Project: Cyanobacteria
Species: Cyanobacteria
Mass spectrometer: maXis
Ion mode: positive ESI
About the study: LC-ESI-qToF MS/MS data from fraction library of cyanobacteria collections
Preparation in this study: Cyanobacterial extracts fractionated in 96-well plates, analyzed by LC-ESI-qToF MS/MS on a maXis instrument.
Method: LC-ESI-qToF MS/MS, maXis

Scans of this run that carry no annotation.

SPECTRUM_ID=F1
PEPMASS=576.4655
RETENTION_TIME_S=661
	(106.9611) 2
	(226.9483) 4
	(263.1260) 2
	(352.2391) 2
	(369.7719) 2
	(371.2584) 2
	(417.3655) 2
	(425.1475) 2
	(439.1527) 2
	(441.2943) 2
	(460.8316) 2
	(470.3786) 2
	(501.4265) 5
	(502.4353) 4
	(542.8338) 2
	(559.4469) 3
	(560.4052) 2
	(573.3928) 3
	(573.5468) 2
	(574.4513) 3
	(574.4844) 3
	(576.4584) 100

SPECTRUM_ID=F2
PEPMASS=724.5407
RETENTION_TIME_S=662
	(121.1007) 17
	(158.9589) 24
	(226.9479) 17
	(237.9187) 16
	(252.8703) 24
	(259.1694) 15
	(263.1288) 17
	(320.8763) 17
	(449.1432) 16
	(481.5763) 15
	(495.2829) 27
	(497.3235) 17
	(548.5026) 88
	(549.4993) 31
	(608.7078) 15
	(670.2142) 17
	(685.4283) 100
	(686.4282) 59
	(686.9763) 26
	(687.4353) 22
	(721.4751) 81
	(722.4835) 74

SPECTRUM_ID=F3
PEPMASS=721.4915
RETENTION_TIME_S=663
	(226.9495) 32
	(252.8766) 12
	(284.2375) 11
	(307.1400) 11
	(311.2618) 17
	(320.8552) 12
	(354.9091) 12
	(385.1841) 12
	(394.4067) 16
	(446.9020) 11
	(467.2626) 29
	(495.2959) 26
	(542.5076) 11
	(548.4984) 46
	(549.5027) 19
	(652.4463) 12
	(662.9532) 12
	(685.4387) 32
	(686.4628) 13
	(718.8111) 51
	(719.8239) 35
	(721.4813) 100

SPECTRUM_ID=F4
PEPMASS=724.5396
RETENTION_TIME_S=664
	(182.1902) 5
	(201.0761) 4
	(217.0365) 5
	(226.9625) 4
	(250.8745) 4
	(281.1794) 4
	(320.8529) 4
	(495.2931) 5
	(537.0574) 4
	(548.4998) 63
	(549.5057) 20
	(550.4967) 6
	(592.8133) 4
	(608.5469) 4
	(660.8653) 4
	(685.4356) 50
	(686.4379) 20
	(687.4426) 6
	(721.4852) 22
	(721.9089) 5
	(722.4925) 21
	(724.5324) 100

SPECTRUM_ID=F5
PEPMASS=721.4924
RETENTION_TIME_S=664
	(135.1192) 9
	(158.9642) 14
	(203.0549) 11
	(243.9434) 9
	(353.8270) 11
	(430.9071) 9
	(467.2536) 11
	(480.5776) 9
	(495.2893) 25
	(496.3026) 9
	(498.8955) 9
	(517.3433) 9
	(524.5002) 9
	(531.6376) 9
	(548.4995) 100
	(549.5059) 41
	(550.5029) 11
	(685.4377) 24
	(718.8145) 20
	(719.4783) 10
	(719.8235) 10
	(721.4844) 93

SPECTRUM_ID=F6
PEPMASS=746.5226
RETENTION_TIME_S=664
	(151.0771) 7
	(174.9324) 6
	(178.9966) 8
	(200.9474) 6
	(226.9504) 6
	(243.0799) 7
	(253.8765) 7
	(255.1961) 8
	(268.9369) 6
	(298.9156) 6
	(306.2096) 6
	(357.2459) 7
	(359.3028) 6
	(378.8169) 7
	(495.5802) 7
	(501.3882) 7
	(539.5094) 7
	(686.4888) 6
	(709.3812) 33
	(710.3845) 10
	(744.8286) 7
	(746.5158) 100

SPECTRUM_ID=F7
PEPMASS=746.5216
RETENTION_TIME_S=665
	(112.0764) 10
	(191.1744) 9
	(200.9558) 11
	(201.1026) 9
	(226.9516) 18
	(252.8833) 9
	(317.2756) 9
	(320.8699) 10
	(362.9222) 9
	(372.1792) 10
	(390.8657) 9
	(409.1962) 9
	(440.9437) 9
	(447.8793) 9
	(493.8225) 10
	(494.5548) 10
	(499.9183) 11
	(533.2678) 10
	(686.4993) 12
	(709.3782) 12
	(744.8249) 16
	(746.5128) 100

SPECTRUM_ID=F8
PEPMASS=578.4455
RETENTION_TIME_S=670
	(58.9260) 9
	(158.9641) 11
	(163.1444) 10
	(248.0638) 9
	(254.2429) 9
	(263.1323) 9
	(291.1924) 7
	(320.2195) 30
	(320.8592) 11
	(321.2300) 7
	(325.2916) 8
	(326.2796) 8
	(374.8827) 8
	(418.3702) 9
	(431.4618) 9
	(441.2959) 16
	(487.2410) 8
	(575.4102) 13
	(575.5614) 13
	(576.3823) 9
	(576.4539) 28
	(578.4394) 100

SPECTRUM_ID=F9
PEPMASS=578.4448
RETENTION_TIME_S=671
	(178.1511) 4
	(209.1528) 4
	(226.9519) 9
	(254.2880) 6
	(320.2172) 4
	(321.2205) 5
	(328.1021) 4
	(341.0622) 4
	(420.8257) 4
	(441.2925) 5
	(489.8202) 4
	(501.4471) 4
	(504.1606) 4
	(521.4176) 4
	(533.0668) 4
	(548.3486) 4
	(575.4022) 5
	(576.4127) 8
	(576.4617) 12
	(576.6225) 5
	(576.8320) 5
	(578.4387) 100

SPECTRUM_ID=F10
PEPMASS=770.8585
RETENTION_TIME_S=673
	(158.9647) 14
	(193.0235) 11
	(219.1398) 10
	(226.9493) 100
	(248.1966) 10
	(263.1238) 10
	(294.9417) 12
	(362.9265) 15
	(365.2403) 10
	(430.9119) 45
	(498.9006) 36
	(499.9099) 10
	(518.7042) 10
	(566.8916) 12
	(634.8809) 19
	(702.8845) 18
	(736.6097) 10
	(767.5446) 12
	(768.4938) 12
	(768.5561) 11
	(768.6000) 11
	(768.8607) 17

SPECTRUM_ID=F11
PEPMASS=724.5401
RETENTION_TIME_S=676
	(226.9497) 9
	(251.2372) 2
	(274.2013) 2
	(388.2458) 2
	(399.1094) 2
	(420.8833) 3
	(430.9059) 5
	(456.8420) 4
	(466.5319) 2
	(524.8187) 3
	(548.4993) 21
	(549.5061) 8
	(550.5171) 5
	(670.8135) 2
	(685.4332) 18
	(686.4368) 13
	(687.4485) 3
	(703.8098) 3
	(721.4604) 6
	(722.5034) 5
	(722.6760) 2
	(724.5333) 100

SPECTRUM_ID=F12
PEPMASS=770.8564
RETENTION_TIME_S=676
	(158.9592) 25
	(226.9502) 100
	(228.9501) 8
	(259.0803) 9
	(270.9743) 9
	(327.1901) 13
	(362.9263) 12
	(430.9156) 32
	(439.1779) 8
	(459.2821) 10
	(494.5716) 9
	(498.9052) 42
	(513.3493) 10
	(533.4290) 8
	(566.8895) 14
	(599.0397) 10
	(634.8750) 27
	(636.4258) 12
	(637.4295) 14
	(767.5415) 14
	(767.6830) 12
	(768.5770) 11

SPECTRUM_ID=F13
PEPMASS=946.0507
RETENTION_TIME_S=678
	(123.0802) 8
	(158.9617) 7
	(162.1850) 9
	(226.9520) 12
	(241.2278) 8
	(285.1381) 8
	(362.9452) 9
	(388.8538) 7
	(404.8316) 8
	(441.2859) 10
	(488.7979) 9
	(494.2651) 8
	(494.5649) 100
	(495.5686) 29
	(496.5784) 8
	(522.5989) 7
	(541.0222) 7
	(583.2595) 7
	(671.1743) 7
	(685.3198) 8
	(841.5377) 8
	(942.7321) 7

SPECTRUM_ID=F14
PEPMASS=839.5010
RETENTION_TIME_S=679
	(139.0714) 3
	(158.9621) 7
	(226.9498) 21
	(294.9393) 3
	(362.9255) 6
	(430.9128) 9
	(476.2540) 4
	(508.1487) 3
	(513.2985) 7
	(528.4338) 3
	(566.8852) 4
	(581.3180) 3
	(583.2496) 32
	(584.2523) 9
	(585.2690) 3
	(634.8759) 6
	(636.4176) 4
	(648.4135) 3
	(714.5204) 3
	(770.8457) 5
	(837.4708) 3
	(839.4906) 100

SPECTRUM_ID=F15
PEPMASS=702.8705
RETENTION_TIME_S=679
	(158.9614) 16
	(226.1203) 9
	(226.9496) 100
	(227.9557) 13
	(231.0433) 8
	(238.2594) 9
	(256.2632) 14
	(270.2732) 13
	(311.1752) 10
	(346.2709) 11
	(362.9243) 13
	(396.1718) 8
	(430.9138) 47
	(498.9040) 10
	(508.5040) 12
	(526.5200) 26
	(527.5246) 17
	(566.8827) 23
	(569.3734) 10
	(636.4161) 19
	(670.4258) 8
	(700.6387) 10

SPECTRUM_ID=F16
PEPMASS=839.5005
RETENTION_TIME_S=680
	(226.9510) 41
	(301.2030) 5
	(329.0270) 9
	(334.3232) 5
	(362.9158) 5
	(362.9431) 5
	(430.9087) 5
	(474.4694) 10
	(493.3699) 4
	(498.9012) 10
	(513.3019) 6
	(566.8918) 12
	(567.9066) 7
	(583.2490) 29
	(584.2505) 8
	(585.2479) 7
	(634.8788) 5
	(702.8545) 7
	(837.4488) 6
	(837.5477) 8
	(837.7183) 4
	(839.4886) 100

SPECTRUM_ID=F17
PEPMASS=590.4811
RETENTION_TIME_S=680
	(136.1084) 4
	(170.1502) 5
	(184.9752) 4
	(216.9106) 4
	(226.9543) 4
	(235.0931) 4
	(252.8734) 6
	(281.9064) 4
	(320.8618) 6
	(348.2476) 4
	(366.2561) 5
	(418.2957) 4
	(463.3971) 4
	(471.4049) 4
	(496.9928) 5
	(497.2762) 32
	(498.2822) 5
	(553.3438) 6
	(576.4561) 5
	(587.4023) 4
	(587.5207) 7
	(590.4725) 100

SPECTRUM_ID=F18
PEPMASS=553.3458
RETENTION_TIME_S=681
	(132.0363) 4
	(158.9612) 4
	(269.3016) 4
	(290.1396) 4
	(325.2696) 4
	(385.1537) 7
	(385.3749) 4
	(416.0517) 4
	(421.8978) 4
	(441.2158) 21
	(441.3132) 4
	(442.2189) 6
	(474.4477) 4
	(475.4670) 4
	(497.2776) 100
	(498.2757) 41
	(499.2779) 11
	(539.3040) 4
	(550.4789) 7
	(551.3759) 6
	(551.4583) 4
	(551.6228) 4

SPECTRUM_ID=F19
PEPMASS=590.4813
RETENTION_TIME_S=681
	(135.1165) 3
	(140.1105) 3
	(184.8915) 4
	(195.1045) 3
	(226.9509) 4
	(252.8796) 3
	(320.8585) 3
	(348.2465) 6
	(425.1341) 3
	(456.8385) 3
	(457.5293) 3
	(497.2759) 13
	(515.4412) 8
	(516.4436) 4
	(553.3451) 3
	(566.6782) 3
	(572.4635) 6
	(574.4513) 4
	(587.4080) 5
	(588.2432) 3
	(588.4771) 3
	(590.4740) 100

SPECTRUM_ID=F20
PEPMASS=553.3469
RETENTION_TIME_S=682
	(114.0528) 5
	(183.0531) 4
	(190.9292) 4
	(254.2360) 4
	(254.2836) 5
	(300.1652) 4
	(325.2802) 5
	(441.2199) 8
	(442.2235) 6
	(452.5067) 4
	(482.5199) 4
	(497.2775) 100
	(498.2809) 32
	(498.4142) 4
	(499.2849) 15
	(520.2978) 5
	(520.5975) 4
	(538.3044) 7
	(550.5964) 4
	(550.6306) 6
	(550.6486) 7
	(551.4518) 4

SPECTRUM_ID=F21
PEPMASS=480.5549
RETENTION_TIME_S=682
	(226.9498) 3
	(228.2681) 3
	(242.2855) 4
	(242.9295) 4
	(268.3001) 4
	(270.2368) 3
	(271.3176) 3
	(286.3115) 3
	(349.0240) 4
	(439.2933) 4
	(441.2905) 15
	(442.2811) 4
	(460.2885) 3
	(480.5480) 100

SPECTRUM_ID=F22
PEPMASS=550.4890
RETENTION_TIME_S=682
	(216.0498) 6
	(243.9334) 8
	(279.1897) 6
	(295.1586) 7
	(298.2991) 7
	(305.1342) 7
	(307.0979) 6
	(315.1831) 7
	(345.2971) 7
	(363.1793) 6
	(373.2235) 7
	(425.7868) 8
	(441.2173) 13
	(442.2057) 6
	(450.8993) 6
	(475.4501) 6
	(497.2759) 100
	(498.2775) 27
	(508.5374) 8
	(516.3024) 8
	(528.0489) 7
	(548.3274) 8

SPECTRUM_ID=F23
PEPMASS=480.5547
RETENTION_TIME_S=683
	(118.0669) 2
	(160.9100) 2
	(242.2862) 2
	(245.2789) 2
	(256.3000) 2
	(257.3035) 2
	(263.1261) 2
	(270.7253) 2
	(277.8054) 3
	(282.3086) 2
	(309.2862) 3
	(323.2490) 2
	(354.4081) 2
	(403.3226) 3
	(413.2608) 3
	(416.3899) 2
	(421.0251) 2
	(434.8880) 2
	(441.3003) 3
	(477.3936) 3
	(478.2810) 2
	(480.5494) 100

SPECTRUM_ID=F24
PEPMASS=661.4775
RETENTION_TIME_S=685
	(230.0914) 11
	(271.1772) 11
	(292.2700) 13
	(320.8785) 10
	(331.1909) 9
	(342.2569) 9
	(421.2701) 37
	(456.8309) 13
	(465.4745) 10
	(467.4217) 10
	(494.6011) 10
	(511.5575) 10
	(513.4660) 10
	(557.3651) 11
	(557.4356) 10
	(574.4445) 21
	(575.4390) 11
	(576.4482) 11
	(607.4274) 10
	(643.4722) 13
	(659.4863) 10
	(661.4730) 100

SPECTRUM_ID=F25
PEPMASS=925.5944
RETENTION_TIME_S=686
	(226.9489) 13
	(296.0045) 8
	(389.2579) 7
	(494.5604) 7
	(509.5724) 7
	(566.8873) 22
	(572.2073) 7
	(607.3835) 8
	(646.4136) 7
	(647.3299) 7
	(651.8701) 12
	(657.3484) 8
	(658.3413) 8
	(671.3569) 8
	(691.0001) 7
	(854.4680) 8
	(921.6876) 8
	(922.0104) 14
	(922.7151) 8
	(923.0172) 12
	(924.0308) 7
	(925.5817) 100

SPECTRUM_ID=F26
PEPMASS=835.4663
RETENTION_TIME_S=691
	(217.9442) 17
	(226.9498) 100
	(270.9881) 22
	(352.9100) 11
	(362.9214) 14
	(418.3660) 11
	(430.9161) 20
	(477.2320) 12
	(494.6054) 12
	(513.3015) 44
	(514.3126) 23
	(515.3167) 15
	(566.8902) 43
	(578.5334) 12
	(581.2258) 16
	(582.2483) 14
	(583.2485) 76
	(634.8792) 22
	(765.5400) 14
	(770.8605) 13
	(833.5903) 18
	(835.4608) 59

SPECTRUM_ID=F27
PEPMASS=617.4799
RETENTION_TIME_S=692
	(120.0144) 9
	(155.1103) 9
	(158.9662) 9
	(261.2591) 7
	(291.1942) 19
	(320.8654) 9
	(341.3067) 8
	(379.1839) 7
	(388.8485) 10
	(415.9665) 7
	(454.2227) 7
	(485.4619) 8
	(518.9000) 10
	(518.9363) 7
	(555.4669) 34
	(556.4727) 8
	(556.5369) 10
	(558.4845) 10
	(585.3884) 12
	(614.5150) 9
	(615.4742) 8
	(617.4708) 100

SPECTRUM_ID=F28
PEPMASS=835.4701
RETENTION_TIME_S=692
	(148.9192) 13
	(158.9635) 13
	(198.9626) 16
	(226.9481) 100
	(288.9915) 13
	(430.9101) 25
	(441.3026) 13
	(494.5555) 17
	(495.5608) 13
	(513.2996) 15
	(514.3094) 22
	(519.2401) 14
	(566.3557) 18
	(566.8859) 31
	(581.2330) 29
	(582.2369) 14
	(583.2480) 71
	(583.3244) 13
	(634.8790) 23
	(702.8645) 34
	(833.4651) 15
	(835.4589) 80

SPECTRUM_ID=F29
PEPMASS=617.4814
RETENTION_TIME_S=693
	(158.9642) 2
	(208.9595) 2
	(226.9489) 2
	(273.1813) 2
	(291.1922) 7
	(343.1561) 2
	(362.9235) 3
	(379.1866) 2
	(432.9184) 2
	(441.2781) 2
	(555.4755) 15
	(555.5496) 2
	(556.4737) 6
	(557.4858) 3
	(582.8997) 2
	(600.4626) 2
	(614.7341) 2
	(614.8871) 2
	(615.4579) 3
	(615.5714) 2
	(615.6442) 2
	(617.4739) 100

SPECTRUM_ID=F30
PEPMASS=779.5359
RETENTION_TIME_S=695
	(118.1212) 6
	(158.9606) 7
	(200.9534) 6
	(226.9498) 11
	(238.2113) 6
	(263.1491) 8
	(270.3132) 6
	(275.0823) 8
	(307.2283) 9
	(311.2577) 11
	(450.1704) 8
	(495.2921) 52
	(495.5746) 8
	(496.2957) 32
	(497.2937) 8
	(499.3855) 7
	(555.2194) 9
	(603.4572) 6
	(709.5832) 7
	(713.5292) 6
	(762.6187) 9
	(779.5286) 100

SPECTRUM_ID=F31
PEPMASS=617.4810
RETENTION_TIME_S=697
	(223.2036) 6
	(238.2115) 6
	(286.9329) 7
	(291.1884) 6
	(292.1968) 8
	(342.2469) 6
	(352.8251) 7
	(389.2394) 6
	(447.9185) 7
	(511.8228) 6
	(548.3581) 6
	(555.4749) 23
	(556.4736) 16
	(584.3810) 7
	(600.4563) 10
	(614.4818) 7
	(614.8541) 6
	(615.4761) 7
	(615.5305) 9
	(615.5886) 6
	(615.6064) 9
	(617.4737) 100

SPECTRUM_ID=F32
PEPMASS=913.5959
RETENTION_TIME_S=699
	(158.9612) 13
	(226.9487) 28
	(227.9588) 15
	(228.9516) 13
	(339.1855) 12
	(430.9067) 14
	(434.8833) 12
	(437.1748) 12
	(484.3674) 13
	(494.5630) 100
	(495.5739) 12
	(507.3954) 12
	(639.4614) 26
	(657.3395) 17
	(658.3469) 23
	(660.3618) 12
	(783.4316) 14
	(841.4946) 26
	(905.0851) 14
	(910.5623) 13
	(910.7297) 13
	(911.7237) 24

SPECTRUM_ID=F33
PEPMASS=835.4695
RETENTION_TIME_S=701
	(135.0059) 13
	(158.9649) 18
	(200.9672) 14
	(226.9485) 100
	(270.9840) 19
	(329.0238) 23
	(359.2613) 14
	(362.9222) 20
	(430.9131) 35
	(431.9198) 18
	(497.3008) 15
	(509.3390) 14
	(513.2952) 17
	(566.8903) 42
	(581.2311) 54
	(583.2486) 91
	(634.8792) 31
	(702.8675) 40
	(765.5464) 55
	(766.5436) 19
	(770.8474) 20
	(835.4611) 66

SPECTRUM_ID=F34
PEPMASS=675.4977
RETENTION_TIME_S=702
	(147.1160) 4
	(159.9673) 3
	(226.9564) 4
	(235.1340) 3
	(348.2648) 4
	(352.8996) 3
	(409.0400) 4
	(420.2949) 4
	(435.2813) 10
	(437.2897) 4
	(471.3468) 3
	(472.9042) 7
	(508.3835) 3
	(588.4617) 10
	(589.4680) 5
	(666.8406) 4
	(671.7168) 3
	(672.4547) 4
	(672.5815) 5
	(673.5350) 4
	(673.5825) 5
	(675.4921) 100

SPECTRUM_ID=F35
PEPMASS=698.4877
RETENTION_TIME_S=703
	(179.0368) 25
	(194.8747) 30
	(217.1052) 22
	(226.9516) 100
	(285.1739) 40
	(311.2920) 35
	(318.1809) 30
	(341.1834) 24
	(352.7912) 21
	(362.9256) 49
	(371.8651) 21
	(395.2583) 24
	(422.8940) 34
	(430.9176) 73
	(498.8951) 44
	(507.6971) 26
	(606.6639) 22
	(634.4124) 33
	(667.4585) 57
	(668.4650) 26
	(669.4678) 38
	(698.4815) 81

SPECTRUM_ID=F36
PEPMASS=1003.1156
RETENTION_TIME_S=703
	(226.9501) 25
	(247.0936) 11
	(337.2793) 9
	(363.2567) 12
	(378.8949) 10
	(430.9128) 15
	(458.8136) 9
	(494.5635) 100
	(495.5692) 81
	(496.5636) 15
	(498.8963) 11
	(585.5310) 10
	(606.8060) 9
	(662.4343) 17
	(697.4782) 19
	(698.4703) 10
	(766.5485) 11
	(839.4858) 17
	(843.4454) 9
	(865.5168) 11
	(941.3345) 10
	(1000.6647) 10

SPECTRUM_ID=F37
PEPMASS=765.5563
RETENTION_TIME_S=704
	(95.0798) 3
	(149.1317) 4
	(185.0416) 3
	(226.9527) 10
	(313.2943) 3
	(428.2644) 4
	(430.9163) 6
	(457.2629) 4
	(497.3074) 10
	(498.3106) 12
	(509.3065) 17
	(510.3124) 6
	(667.4641) 7
	(668.4700) 9
	(697.4799) 18
	(698.4588) 8
	(698.4950) 7
	(701.4908) 4
	(719.4531) 5
	(762.4633) 4
	(763.5309) 10
	(765.5480) 100

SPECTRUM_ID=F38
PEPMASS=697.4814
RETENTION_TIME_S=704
	(150.0161) 8
	(158.9678) 6
	(226.9559) 21
	(284.1996) 7
	(285.1813) 12
	(312.3295) 7
	(373.2797) 7
	(400.2886) 7
	(409.2430) 11
	(427.2566) 20
	(428.2674) 14
	(428.9702) 7
	(430.9099) 11
	(457.2630) 9
	(552.4393) 10
	(613.4788) 7
	(649.4517) 8
	(667.4664) 53
	(667.5438) 8
	(668.4726) 26
	(669.4684) 9
	(697.4769) 100

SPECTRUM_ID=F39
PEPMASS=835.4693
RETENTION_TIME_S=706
	(158.9639) 16
	(226.9511) 91
	(227.2510) 10
	(285.1820) 15
	(430.9039) 15
	(457.2579) 12
	(509.3045) 13
	(513.3034) 52
	(514.3038) 13
	(581.2372) 28
	(583.2523) 25
	(667.4639) 21
	(668.4652) 14
	(697.4764) 42
	(698.4724) 34
	(699.4803) 12
	(702.8685) 14
	(765.4767) 13
	(765.5513) 39
	(766.5490) 55
	(833.4576) 17
	(835.4627) 100

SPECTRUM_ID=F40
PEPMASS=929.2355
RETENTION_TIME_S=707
	(90.9754) 8
	(158.9693) 8
	(226.9516) 13
	(238.9795) 8
	(363.9318) 8
	(401.3152) 9
	(431.0943) 9
	(460.1526) 8
	(495.5618) 13
	(662.4474) 8
	(697.4703) 15
	(723.5042) 9
	(724.5053) 13
	(765.5449) 8
	(791.0472) 8
	(791.5287) 8
	(794.5610) 9
	(861.4793) 15
	(862.5815) 9
	(866.5219) 9
	(925.9531) 9
	(929.2269) 100

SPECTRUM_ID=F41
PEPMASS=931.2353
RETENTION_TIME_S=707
	(147.1134) 12
	(181.0529) 12
	(226.9503) 18
	(272.0861) 10
	(301.0011) 10
	(320.8594) 14
	(362.9283) 12
	(388.8499) 11
	(402.7639) 10
	(495.5708) 11
	(509.2628) 10
	(533.2405) 10
	(613.4816) 13
	(662.4404) 10
	(663.4360) 14
	(729.7701) 10
	(765.5008) 12
	(766.5364) 12
	(862.5970) 10
	(926.6572) 11
	(929.2222) 100
	(931.2247) 85

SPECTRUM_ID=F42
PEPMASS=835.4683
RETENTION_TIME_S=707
	(158.9607) 9
	(226.9500) 58
	(228.9488) 8
	(270.9862) 10
	(300.7318) 9
	(320.8666) 9
	(329.0295) 9
	(362.9275) 11
	(430.9121) 14
	(494.5739) 12
	(513.3032) 54
	(581.2352) 16
	(583.2485) 29
	(667.4584) 9
	(669.5356) 9
	(697.4658) 17
	(698.4839) 10
	(702.8638) 11
	(765.5495) 31
	(766.5544) 17
	(770.8719) 12
	(835.4559) 100

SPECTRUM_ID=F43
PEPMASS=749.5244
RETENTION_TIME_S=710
	(127.0365) 5
	(135.1237) 8
	(158.9643) 8
	(226.9492) 9
	(243.0811) 8
	(311.1087) 6
	(311.2585) 10
	(364.9231) 8
	(426.2560) 6
	(430.9137) 6
	(494.5660) 12
	(495.2910) 41
	(495.5663) 6
	(496.2968) 16
	(566.8973) 7
	(574.5336) 6
	(709.3784) 15
	(710.3837) 6
	(746.8472) 11
	(747.5062) 6
	(747.8434) 10
	(749.5152) 100

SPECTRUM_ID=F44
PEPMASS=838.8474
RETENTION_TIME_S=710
	(158.9591) 11
	(226.9515) 73
	(294.9424) 16
	(362.9207) 57
	(364.9365) 11
	(430.9168) 38
	(513.2000) 11
	(513.2993) 23
	(514.3020) 34
	(540.8829) 12
	(566.8857) 16
	(569.8868) 11
	(570.4999) 14
	(581.2345) 14
	(583.2443) 20
	(617.5004) 17
	(634.8712) 16
	(666.9676) 12
	(702.8617) 51
	(703.8593) 13
	(835.4600) 100
	(836.4639) 68

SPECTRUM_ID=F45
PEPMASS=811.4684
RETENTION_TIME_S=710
	(146.1155) 20
	(147.0842) 10
	(158.9641) 13
	(268.9700) 9
	(270.9801) 11
	(329.2451) 10
	(388.8535) 11
	(403.0152) 11
	(444.8432) 9
	(449.3800) 10
	(553.2077) 15
	(555.2252) 32
	(556.2166) 12
	(577.2675) 13
	(581.2361) 14
	(582.2401) 14
	(583.2493) 27
	(584.2660) 14
	(703.0383) 9
	(745.7061) 12
	(809.4433) 47
	(811.4599) 100

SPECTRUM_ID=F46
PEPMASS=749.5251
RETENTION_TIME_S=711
	(111.0776) 11
	(168.1393) 9
	(204.0570) 11
	(216.9258) 14
	(226.9485) 18
	(243.0847) 10
	(311.2547) 33
	(321.2548) 10
	(340.2639) 10
	(362.9219) 13
	(474.3621) 10
	(494.5680) 13
	(495.2901) 100
	(496.2927) 22
	(620.0598) 10
	(685.4231) 10
	(702.8796) 10
	(709.3779) 32
	(710.3795) 20
	(711.3752) 25
	(712.3706) 18
	(747.8513) 26

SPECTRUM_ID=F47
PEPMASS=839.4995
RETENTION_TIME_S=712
	(158.9630) 18
	(226.9504) 50
	(301.2132) 6
	(345.0240) 6
	(362.9337) 8
	(410.3441) 6
	(430.9132) 14
	(498.8880) 7
	(513.3093) 8
	(566.8958) 19
	(579.8265) 6
	(581.2336) 18
	(582.2366) 16
	(583.2505) 25
	(584.2523) 9
	(585.2450) 6
	(634.8739) 7
	(702.8586) 17
	(835.4617) 24
	(836.4609) 17
	(837.4693) 56
	(839.4896) 100

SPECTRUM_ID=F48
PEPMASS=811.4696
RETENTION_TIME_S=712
	(146.1155) 8
	(147.1171) 12
	(226.9491) 8
	(230.9727) 7
	(251.2021) 8
	(264.0564) 6
	(273.1755) 7
	(305.2108) 8
	(390.2557) 7
	(406.9724) 11
	(481.3102) 9
	(555.2172) 16
	(556.2227) 8
	(581.2350) 7
	(582.2327) 10
	(583.2487) 31
	(584.2492) 8
	(587.4623) 8
	(749.5096) 10
	(809.4431) 26
	(809.5060) 9
	(811.4581) 100

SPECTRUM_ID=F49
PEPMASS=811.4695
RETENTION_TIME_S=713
	(100.1126) 4
	(146.1162) 10
	(198.9686) 4
	(200.9585) 5
	(226.9496) 9
	(270.9862) 8
	(294.9471) 4
	(329.0499) 4
	(351.2550) 4
	(430.9244) 7
	(437.3397) 4
	(455.4207) 4
	(487.2847) 6
	(555.2225) 20
	(581.2261) 5
	(583.2543) 22
	(749.5044) 14
	(781.0909) 5
	(808.5386) 6
	(809.4466) 29
	(809.5252) 13
	(811.4589) 100

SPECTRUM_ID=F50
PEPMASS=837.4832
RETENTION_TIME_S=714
	(158.9651) 7
	(226.9511) 39
	(270.9854) 5
	(303.1454) 5
	(362.9293) 9
	(430.9125) 18
	(498.9002) 9
	(513.3027) 25
	(514.3055) 5
	(566.8837) 36
	(567.8924) 12
	(581.2357) 19
	(582.2382) 13
	(583.2511) 29
	(584.2504) 7
	(585.2426) 5
	(634.8755) 8
	(702.8640) 21
	(703.8620) 5
	(770.8521) 7
	(835.4615) 30
	(837.4741) 100

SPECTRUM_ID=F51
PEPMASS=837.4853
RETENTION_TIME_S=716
	(158.9605) 15
	(226.9486) 69
	(270.9825) 15
	(294.9338) 8
	(301.2060) 8
	(362.9234) 9
	(430.9096) 15
	(498.8900) 10
	(513.3033) 44
	(514.3022) 12
	(566.8832) 16
	(581.2333) 35
	(582.2488) 12
	(583.2518) 61
	(585.2512) 9
	(634.8702) 8
	(702.8660) 10
	(834.6943) 8
	(834.7731) 7
	(835.4575) 28
	(835.6960) 7
	(837.4745) 100

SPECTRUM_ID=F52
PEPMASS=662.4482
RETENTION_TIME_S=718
	(169.9871) 10
	(218.1206) 7
	(226.9472) 14
	(283.3058) 7
	(334.2385) 11
	(344.2297) 10
	(362.9233) 13
	(403.2565) 8
	(420.2122) 13
	(430.9073) 7
	(438.2253) 17
	(439.2292) 11
	(456.8343) 7
	(461.2457) 7
	(498.8906) 9
	(510.5604) 9
	(621.4214) 8
	(629.3726) 7
	(639.4490) 7
	(645.4624) 7
	(660.4196) 7
	(662.4418) 100

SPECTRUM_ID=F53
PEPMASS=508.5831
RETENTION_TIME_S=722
	(226.9549) 5
	(255.2786) 2
	(256.2601) 3
	(257.2622) 3
	(270.3105) 4
	(296.3368) 3
	(310.3790) 2
	(325.2631) 3
	(352.8279) 3
	(439.1359) 4
	(441.2112) 2
	(441.3409) 4
	(480.3549) 2
	(483.8773) 2
	(489.7971) 5
	(490.6696) 2
	(502.8732) 2
	(504.3293) 3
	(505.3176) 2
	(506.5587) 5
	(506.8265) 3
	(508.5779) 100

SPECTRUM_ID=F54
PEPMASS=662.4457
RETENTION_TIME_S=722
	(133.0335) 10
	(150.0903) 9
	(158.9658) 16
	(184.8946) 10
	(226.9501) 20
	(249.1529) 10
	(252.8707) 9
	(267.1576) 10
	(333.8769) 9
	(334.6848) 9
	(362.9266) 14
	(402.8516) 11
	(406.2029) 10
	(421.2452) 9
	(430.9121) 16
	(438.2293) 23
	(498.9132) 9
	(577.3902) 10
	(591.3139) 9
	(644.4879) 17
	(660.4292) 19
	(662.4402) 100

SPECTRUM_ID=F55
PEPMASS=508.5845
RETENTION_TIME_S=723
	(112.0953) 3
	(123.0646) 3
	(158.9641) 2
	(212.2174) 3
	(254.2807) 3
	(255.2883) 2
	(257.2737) 2
	(257.3114) 2
	(270.9740) 2
	(311.1262) 3
	(314.3256) 2
	(321.1907) 2
	(370.2539) 3
	(439.1496) 3
	(441.2869) 7
	(474.2929) 3
	(489.8232) 2
	(505.3396) 3
	(505.5455) 3
	(506.5171) 3
	(506.5647) 4
	(508.5789) 100

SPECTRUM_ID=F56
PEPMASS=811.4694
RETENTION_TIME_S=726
	(140.9602) 7
	(146.1154) 13
	(158.9644) 8
	(226.9471) 18
	(268.0268) 8
	(268.9664) 8
	(329.0234) 11
	(336.9313) 7
	(379.9117) 7
	(431.1476) 7
	(487.2839) 9
	(525.3868) 7
	(555.2168) 22
	(556.2203) 10
	(583.2494) 32
	(584.2502) 10
	(589.4832) 11
	(590.4814) 8
	(729.2748) 8
	(765.5551) 7
	(809.4467) 8
	(811.4611) 100

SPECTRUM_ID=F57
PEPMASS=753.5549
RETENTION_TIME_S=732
	(226.9534) 14
	(227.9528) 6
	(243.0734) 6
	(243.9399) 8
	(269.0965) 6
	(279.1933) 6
	(372.2402) 9
	(430.2922) 6
	(430.9135) 9
	(494.5673) 6
	(497.3064) 13
	(498.3036) 8
	(685.4298) 9
	(709.3782) 13
	(710.3791) 15
	(711.3798) 17
	(712.3826) 10
	(713.3912) 7
	(747.8377) 8
	(750.5134) 8
	(751.5238) 21
	(753.5448) 100

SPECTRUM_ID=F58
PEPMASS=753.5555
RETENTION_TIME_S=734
	(158.9616) 5
	(226.9508) 14
	(281.9300) 4
	(406.2189) 4
	(408.2240) 6
	(409.2194) 4
	(430.9269) 5
	(494.5585) 5
	(495.2997) 7
	(497.2507) 5
	(497.3049) 14
	(553.7565) 4
	(615.8434) 4
	(618.9047) 4
	(620.4257) 4
	(685.4568) 5
	(710.3800) 12
	(711.3815) 18
	(712.3787) 4
	(749.5133) 5
	(751.5243) 13
	(753.5449) 100

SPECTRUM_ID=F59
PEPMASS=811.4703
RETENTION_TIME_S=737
	(146.1199) 25
	(226.9522) 9
	(270.9837) 7
	(273.1695) 7
	(285.1043) 7
	(286.9826) 6
	(301.1714) 8
	(351.2444) 6
	(353.2560) 10
	(410.2113) 8
	(446.2086) 6
	(447.2013) 6
	(544.5042) 7
	(555.2206) 36
	(557.2148) 6
	(566.8809) 7
	(583.2491) 25
	(591.5302) 7
	(624.2949) 6
	(747.5662) 8
	(808.4582) 11
	(811.4604) 100

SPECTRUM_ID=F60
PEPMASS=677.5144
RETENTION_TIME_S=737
	(160.1307) 5
	(182.1497) 6
	(212.0290) 7
	(227.2563) 5
	(268.9563) 7
	(300.8179) 7
	(347.2719) 6
	(348.2491) 8
	(372.2444) 7
	(375.2842) 5
	(417.2555) 7
	(430.8625) 6
	(483.9647) 6
	(516.5646) 6
	(572.4554) 7
	(590.4673) 5
	(591.4755) 8
	(674.4345) 6
	(674.5090) 5
	(675.4857) 8
	(675.7473) 6
	(677.5057) 100

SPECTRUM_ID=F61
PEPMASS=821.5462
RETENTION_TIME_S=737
	(226.9510) 29
	(228.9547) 11
	(281.0657) 10
	(293.2100) 11
	(359.0536) 11
	(386.3418) 12
	(422.3489) 10
	(469.3127) 11
	(475.3350) 11
	(497.3073) 28
	(498.3197) 16
	(498.9009) 10
	(519.2914) 16
	(592.5029) 14
	(688.5431) 12
	(753.5464) 100
	(754.5474) 70
	(755.5550) 33
	(776.5327) 14
	(811.4692) 12
	(817.5109) 12
	(818.4940) 16

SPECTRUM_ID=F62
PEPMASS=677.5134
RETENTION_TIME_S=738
	(128.0302) 8
	(226.9487) 9
	(237.0509) 6
	(310.8524) 6
	(417.2653) 10
	(420.2164) 10
	(435.2802) 29
	(436.2985) 8
	(473.9160) 6
	(522.6167) 7
	(541.9109) 7
	(572.4697) 7
	(590.4691) 22
	(591.4765) 18
	(615.5088) 9
	(634.5362) 6
	(641.8823) 6
	(659.4704) 10
	(659.5048) 9
	(674.4317) 10
	(674.5450) 6
	(677.5074) 100

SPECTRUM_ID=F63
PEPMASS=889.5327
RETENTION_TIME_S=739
	(158.9616) 24
	(216.9259) 9
	(226.9514) 31
	(313.2820) 12
	(336.9203) 10
	(341.2598) 10
	(362.9264) 10
	(394.2451) 9
	(423.0404) 9
	(430.9038) 9
	(494.5530) 17
	(497.3025) 14
	(531.2196) 11
	(650.8032) 9
	(751.5364) 13
	(753.5461) 100
	(754.5534) 45
	(754.6128) 8
	(755.5407) 13
	(823.4568) 13
	(886.5849) 9
	(887.7170) 12
